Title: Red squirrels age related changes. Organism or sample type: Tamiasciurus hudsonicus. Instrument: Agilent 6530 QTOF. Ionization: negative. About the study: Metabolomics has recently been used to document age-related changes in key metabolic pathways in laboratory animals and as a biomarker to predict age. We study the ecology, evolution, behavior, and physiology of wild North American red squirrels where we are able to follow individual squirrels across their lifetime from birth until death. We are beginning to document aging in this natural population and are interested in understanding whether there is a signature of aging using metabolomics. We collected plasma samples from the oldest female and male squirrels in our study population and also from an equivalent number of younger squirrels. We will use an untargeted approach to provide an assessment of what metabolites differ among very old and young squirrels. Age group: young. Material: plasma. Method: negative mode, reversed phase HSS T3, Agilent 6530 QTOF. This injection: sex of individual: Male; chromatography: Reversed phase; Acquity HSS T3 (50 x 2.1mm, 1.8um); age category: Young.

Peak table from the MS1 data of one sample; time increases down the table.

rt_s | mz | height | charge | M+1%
61 | 224.977 | 2.1e3 | - | -
61 | 254.972 | 1.8e3 | - | -
62 | 259.003 | 2.4e3 | - | -
62 | 325.027 | 2.3e3 | - | -
62 | 381.030 | 1.5e3 | - | -
62 | 315.064 | 1.5e3 | - | -
63 | 310.969 | 9.8e3 | 1 | 10
63 | 303.043 | 8.6e3 | - | -
63 | 111.009 | 6.6e3 | - | -
63 | 288.986 | 6.0e3 | - | -
63 | 248.983 | 5.9e3 | - | -
63 | 332.951 | 3.5e3 | - | -
63 | 405.032 | 2.2e3 | - | -
63 | 379.089 | 1.7e3 | - | -
63 | 430.920 | 1.6e3 | - | -
63 | 269.027 | 1.6e3 | - | -
63 | 210.976 | 1.5e3 | - | -
64 | 157.013 | 8.0e3 | - | -
64 | 216.909 | 7.3e3 | - | -
64 | 270.966 | 3.0e3 | - | -
64 | 213.889 | 3.9e3 | - | -
64 | 215.886 | 2.7e3 | - | -
64 | 130.052 | 1.4e3 | - | -
65 | 194.928 | 3.0e3 | - | -
65 | 247.044 | 2.2e3 | - | -
65 | 169.045 | 5.6e3 | - | -
65 | 101.025 | 4.1e3 | - | -
65 | 396.048 | 1.6e3 | - | -
65 | 230.959 | 1.5e3 | - | -
66 | 312.944 | 2.1e3 | - | -
66 | 202.049 | 1.7e3 | - | -
66 | 57.035 | 1.3e3 | - | -
66 | 118.942 | 4.4e3 | - | -
66 | 268.076 | 2.5e3 | - | -
66 | 316.104 | 2.0e3 | - | -
66 | 379.094 | 1.8e3 | - | -
66 | 402.160 | 1.3e3 | - | -
67 | 254.979 | 2.6e3 | - | -
67 | 260.876 | 1.4e3 | - | -
67 | 240.040 | 1.8e3 | - | -
68 | 238.892 | 1.8e3 | - | -
68 | 164.947 | 4.4e3 | - | -
68 | 280.046 | 2.7e3 | - | -
68 | 113.021 | 2.6e3 | - | -
69 | 197.808 | 8.8e3 | - | -
69 | 162.838 | 2.6e3 | - | -
69 | 131.036 | 1.5e3 | - | -
70 | 236.969 | 8.0e3 | - | -
70 | 174.977 | 4.0e3 | - | -
70 | 229.033 | 2.6e3 | - | -
70 | 176.975 | 1.3e3 | - | -
70 | 199.804 | 4.3e3 | - | -
70 | 73.030 | 3.6e3 | - | -
70 | 258.950 | 2.2e3 | - | -
70 | 277.860 | 2.0e3 | - | -
70 | 185.008 | 2.0e3 | - | -
70 | 257.028 | 1.7e3 | - | -
71 | 195.811 | 7.6e3 | - | -
71 | 137.036 | 4.1e3 | - | -
71 | 160.841 | 2.9e3 | - | -
71 | 279.858 | 2.0e3 | - | -
72 | 257.820 | 1.8e3 | - | -
73 | 247.984 | 8.5e3 | - | -
73 | 167.003 | 4.2e3 | - | -
73 | 288.878 | 4.1e3 | - | -
73 | 196.023 | 3.7e3 | - | -
73 | 290.875 | 3.6e3 | 1 | 11
73 | 240.044 | 3.3e3 | - | -
73 | 396.115 | 3.0e3 | - | -
73 | 257.076 | 2.2e3 | 1 | 28
73 | 255.822 | 1.6e3 | - | -
73 | 185.994 | 5.0e3 | - | -
73 | 308.098 | 2.9e3 | - | -
73 | 164.011 | 2.7e3 | - | -
73 | 331.090 | 1.6e3 | - | -
74 | 372.104 | 6.0e3 | 1 | 17
74 | 280.056 | 4.7e3 | - | -
74 | 305.942 | 1.5e3 | - | -
74 | 288.119 | 4.6e3 | - | -
74 | 386.088 | 1.5e3 | - | -
75 | 71.014 | 2.0e3 | - | -
75 | 195.038 | 1.7e3 | - | -
75 | 234.952 | 1.3e3 | - | -
76 | 193.017 | 1.9e3 | - | -
76 | 248.992 | 2.7e3 | - | -
76 | 270.974 | 2.2e3 | 1 | 12
76 | 231.097 | 1.9e3 | - | -
76 | 158.080 | 1.6e3 | - | -
77 | 270.977 | 2.7e3 | 1 | 10
77 | 169.047 | 1.8e3 | - | -
77 | 263.040 | 1.5e3 | - | -
77 | 160.061 | 4.7e3 | - | -
77 | 171.039 | 2.9e3 | - | -
77 | 155.014 | 2.4e3 | - | -
78 | 125.020 | 2.5e3 | - | -
78 | 190.070 | 2.4e3 | - | -
78 | 354.080 | 1.3e3 | - | -
78 | 395.095 | 2.1e3 | - | -
78 | 111.018 | 1.7e3 | - | -
79 | 73.030 | 7.3e3 | 1 | 5
79 | 202.049 | 2.7e3 | - | -
79 | 133.013 | 2.0e3 | - | -
79 | 61.989 | 1.5e3 | - | -
80 | 300.016 | 8.9e3 | 1 | 16
80 | 441.082 | 3.9e3 | 1 | 24
80 | 503.071 | 2.6e3 | 1 | 39
80 | 139.004 | 2.1e3 | - | -
80 | 357.975 | 2.0e3 | 1 | 22
80 | 216.042 | 7.1e3 | - | -
80 | 159.029 | 5.6e3 | - | -
80 | 306.055 | 4.7e3 | 1 | 18
80 | 320.074 | 3.7e3 | 1 | 22
80 | 360.128 | 3.5e3 | - | -
80 | 240.024 | 3.5e3 | - | -
80 | 304.053 | 3.4e3 | - | -
80 | 218.046 | 2.9e3 | - | -
80 | 342.054 | 2.6e3 | - | -
80 | 385.106 | 2.5e3 | - | -
80 | 470.129 | 2.3e3 | 1 | 32
80 | 405.108 | 2.1e3 | - | -
80 | 175.023 | 2.0e3 | - | -
80 | 586.177 | 1.9e3 | 1 | 41
80 | 207.051 | 1.7e3 | - | -
80 | 263.047 | 1.6e3 | - | -
80 | 276.059 | 1.4e3 | - | -
80 | 163.050 | 1.4e3 | - | -
80 | 525.055 | 1.4e3 | 1 | 37
81 | 205.035 | 8.6e3 | - | -
81 | 320.075 | 4.1e3 | 1 | 20
81 | 285.062 | 2.1e3 | - | -
81 | 316.044 | 1.6e3 | - | -
81 | 210.018 | 1.6e3 | - | -
81 | 257.032 | 1.5e3 | - | -
81 | 407.084 | 1.8e3 | - | -
81 | 211.010 | 1.3e3 | - | -
82 | 282.044 | 4.9e3 | - | -
82 | 306.980 | 1.6e3 | - | -
82 | 201.041 | 1.4e3 | - | -
82 | 136.991 | 5.0e3 | - | -
82 | 230.994 | 1.5e3 | - | -
83 | 341.029 | 7.5e3 | - | -
83 | 333.094 | 4.8e3 | 1 | 17
83 | 311.049 | 1.8e3 | - | -
83 | 260.024 | 3.0e3 | - | -
83 | 511.144 | 2.9e3 | 1 | 22
84 | 347.109 | 5.4e3 | 1 | 27
84 | 282.079 | 1.9e3 | - | -
86 | 160.998 | 8.1e3 | - | -
86 | 393.102 | 5.6e3 | 1 | 20
86 | 139.014 | 2.3e3 | - | -
87 | 147.028 | 5.0e3 | - | -
87 | 257.819 | 2.5e3 | - | -
87 | 208.972 | 2.2e3 | - | -
87 | 197.023 | 1.4e3 | - | -
87 | 222.989 | 7.6e3 | - | -
87 | 142.050 | 2.3e3 | - | -
87 | 228.054 | 1.6e3 | - | -
88 | 239.017 | 1.5e3 | - | -
88 | 130.050 | 8.2e3 | - | -
88 | 255.822 | 2.9e3 | - | -
88 | 202.071 | 1.9e3 | - | -
89 | 195.811 | 4.2e3 | - | -
89 | 177.076 | 2.9e3 | - | -
89 | 967.003 | 1.6e3 | - | -
90 | 173.008 | 1.6e3 | - | -
90 | 173.041 | 1.6e3 | - | -
90 | 199.028 | 1.5e3 | - | -
90 | 129.020 | 1.9e3 | - | -
90 | 167.034 | 1.6e3 | - | -
91 | 231.096 | 1.8e3 | - | -
91 | 145.013 | 1.6e3 | - | -
91 | 217.031 | 6.6e3 | - | -
91 | 191.022 | 5.7e3 | - | -
91 | 145.058 | 3.9e3 | - | -
91 | 292.926 | 3.7e3 | 1 | 14
91 | 204.086 | 2.6e3 | - | -
91 | 324.102 | 1.7e3 | - | -
91 | 254.952 | 1.6e3 | - | -
91 | 385.099 | 1.5e3 | - | -
91 | 383.107 | 1.5e3 | - | -
91 | 303.207 | 1.4e3 | - | -
91 | 141.009 | 1.3e3 | - | -
92 | 256.115 | 6.4e3 | - | -
92 | 290.931 | 3.7e3 | - | -
92 | 389.186 | 3.2e3 | 1 | 20
92 | 162.996 | 3.0e3 | - | -
92 | 283.158 | 2.5e3 | - | -
92 | 130.190 | 2.5e3 | - | -
92 | 250.036 | 2.1e3 | - | -
92 | 73.030 | 6.5e3 | - | -
92 | 164.835 | 4.5e3 | - | -
92 | 163.058 | 1.9e3 | - | -
92 | 297.057 | 1.4e3 | - | -
93 | 133.049 | 3.1e3 | - | -
93 | 253.092 | 2.4e3 | - | -
93 | 115.040 | 2.0e3 | - | -
93 | 231.045 | 1.9e3 | - | -
93 | 243.066 | 5.7e3 | - | -
93 | 133.050 | 3.6e3 | - | -
93 | 318.079 | 1.6e3 | - | -
